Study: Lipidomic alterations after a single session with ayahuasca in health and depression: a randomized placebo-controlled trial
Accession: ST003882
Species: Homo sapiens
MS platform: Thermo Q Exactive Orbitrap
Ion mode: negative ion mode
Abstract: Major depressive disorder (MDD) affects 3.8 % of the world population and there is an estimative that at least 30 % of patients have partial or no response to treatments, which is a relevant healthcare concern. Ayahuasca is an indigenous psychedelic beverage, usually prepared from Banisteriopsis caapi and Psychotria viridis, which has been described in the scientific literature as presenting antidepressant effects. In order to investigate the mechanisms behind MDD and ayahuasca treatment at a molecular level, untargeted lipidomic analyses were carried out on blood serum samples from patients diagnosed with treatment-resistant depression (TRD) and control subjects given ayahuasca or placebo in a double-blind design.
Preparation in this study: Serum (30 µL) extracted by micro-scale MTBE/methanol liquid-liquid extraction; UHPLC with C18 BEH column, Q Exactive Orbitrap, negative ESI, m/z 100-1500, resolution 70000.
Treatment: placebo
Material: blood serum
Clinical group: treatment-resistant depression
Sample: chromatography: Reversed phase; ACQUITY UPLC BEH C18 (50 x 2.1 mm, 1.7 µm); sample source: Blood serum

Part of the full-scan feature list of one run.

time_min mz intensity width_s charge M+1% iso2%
1.26 146.919 8.9e4 24 - - -
1.29 456.843 8.6e4 15 - - -
1.29 213.113 8.3e4 68 - - -
1.30 758.047 3.6e5 4 1 52 -
1.30 141.063 2.1e5 15 - - -
1.30 756.075 8.2e4 4 - - -
1.31 755.072 1.0e5 4 - - -
1.32 736.138 8.6e4 5 - - -
1.32 203.029 7.8e4 19 - - -
1.34 140.973 1.9e5 29 - - -
1.35 374.920 8.6e4 20 - - -
1.35 131.035 7.8e4 41 - - -
1.37 141.011 4.2e5 23 - - -
1.37 146.960 1.9e5 29 - - -
1.37 352.938 1.3e5 17 - - -
1.37 141.007 9.4e4 5 - - -
1.37 543.284 9.2e4 54 - - -
1.37 434.886 8.7e4 31 - - -
1.37 146.974 8.3e4 65 - - -
1.39 761.355 1.6e5 6 1 52 -
1.39 142.975 1.4e5 21 - - -
1.39 125.900 1.1e5 15 - - -
1.39 424.178 8.5e4 14 - - -
1.40 320.997 2.7e5 20 - - -
1.40 238.994 2.2e5 16 - - -
1.40 270.935 2.1e5 18 - - -
1.40 114.936 9.8e4 35 - - -
1.41 144.028 2.5e5 4 - - -
1.41 162.940 1.4e5 11 - - -
1.42 408.879 1.1e5 7 - - -
1.42 625.164 1.0e5 3 - - -
1.43 141.061 1.9e5 14 - - -
1.43 430.861 1.5e5 12 - - -
1.43 239.096 1.0e5 4 - - -
1.45 533.276 2.3e5 5 1 39 -
1.45 412.905 1.7e5 23 - - -
1.45 689.177 1.5e5 4 - - -
1.46 146.960 1.8e5 28 - - -
1.47 403.000 1.2e5 21 - - -
1.47 401.218 8.4e4 32 - - -
